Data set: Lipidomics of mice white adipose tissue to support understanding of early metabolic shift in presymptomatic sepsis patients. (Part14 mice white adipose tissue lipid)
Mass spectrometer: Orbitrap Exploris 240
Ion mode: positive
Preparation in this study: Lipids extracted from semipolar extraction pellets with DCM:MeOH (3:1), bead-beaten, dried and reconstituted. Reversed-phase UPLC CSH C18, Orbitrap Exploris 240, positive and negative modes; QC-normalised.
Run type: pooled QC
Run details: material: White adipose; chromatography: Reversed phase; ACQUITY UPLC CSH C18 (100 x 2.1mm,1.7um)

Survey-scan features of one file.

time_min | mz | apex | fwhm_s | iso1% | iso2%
3.78 | 729.226 | 7.3e6 | 5 | - | -
3.78 | 281.051 | 6.4e6 | 4 | - | -
3.78 | 225.061 | 6.3e6 | 5 | - | -
3.78 | 651.146 | 6.1e6 | 6 | - | -
3.78 | 716.229 | 5.4e6 | 10 | - | -
3.78 | 652.146 | 5.2e6 | 5 | - | -
3.78 | 718.229 | 3.8e6 | 7 | - | -
3.78 | 227.449 | 3.7e6 | 6 | - | -
3.78 | 389.112 | 3.5e6 | 4 | - | -
3.79 | 308.025 | 3.7e6 | 5 | - | -
3.80 | 577.126 | 2.2e6 | 4 | - | -
3.82 | 521.118 | 8.3e6 | 5 | 39 | 45
3.82 | 735.242 | 4.4e6 | 7 | - | -
3.82 | 748.258 | 1.7e6 | 3 | - | -
3.83 | 762.180 | 3.1e6 | 10 | - | -
3.83 | 633.151 | 2.5e6 | 3 | - | -
3.83 | 658.226 | 2.2e6 | 3 | - | -
3.83 | 635.149 | 1.9e6 | 3 | - | -
3.83 | 538.145 | 1.4e6 | 11 | - | -
3.84 | 634.151 | 2.0e6 | 3 | - | -
3.85 | 852.231 | 2.1e6 | 4 | - | -
3.85 | 649.123 | 1.4e6 | 4 | - | -
3.85 | 854.229 | 1.3e6 | 4 | - | -
3.85 | 499.333 | 8.9e5 | 4 | - | -
3.86 | 572.422 | 2.7e6 | 5 | - | -
3.86 | 719.229 | 1.3e6 | 4 | - | -
3.86 | 426.394 | 1.0e6 | 3 | - | -
3.86 | 539.146 | 9.5e5 | 8 | - | -
3.87 | 381.336 | 3.9e6 | 4 | 28 | -
3.87 | 717.231 | 3.3e6 | 8 | - | -
3.87 | 454.426 | 1.7e6 | 4 | - | -
3.87 | 555.177 | 1.6e6 | 22 | - | -
3.87 | 403.318 | 1.6e6 | 4 | - | -
3.87 | 398.363 | 8.9e5 | 4 | - | -
3.88 | 612.165 | 2.0e6 | 5 | 58 | 35
3.88 | 354.409 | 1.8e6 | 5 | 23 | -
3.89 | 840.158 | 7.7e5 | 4 | 84 | 79
3.90 | 669.156 | 3.6e6 | 3 | - | -
3.90 | 554.176 | 2.9e6 | 34 | - | -
3.90 | 670.154 | 2.8e6 | 3 | - | -
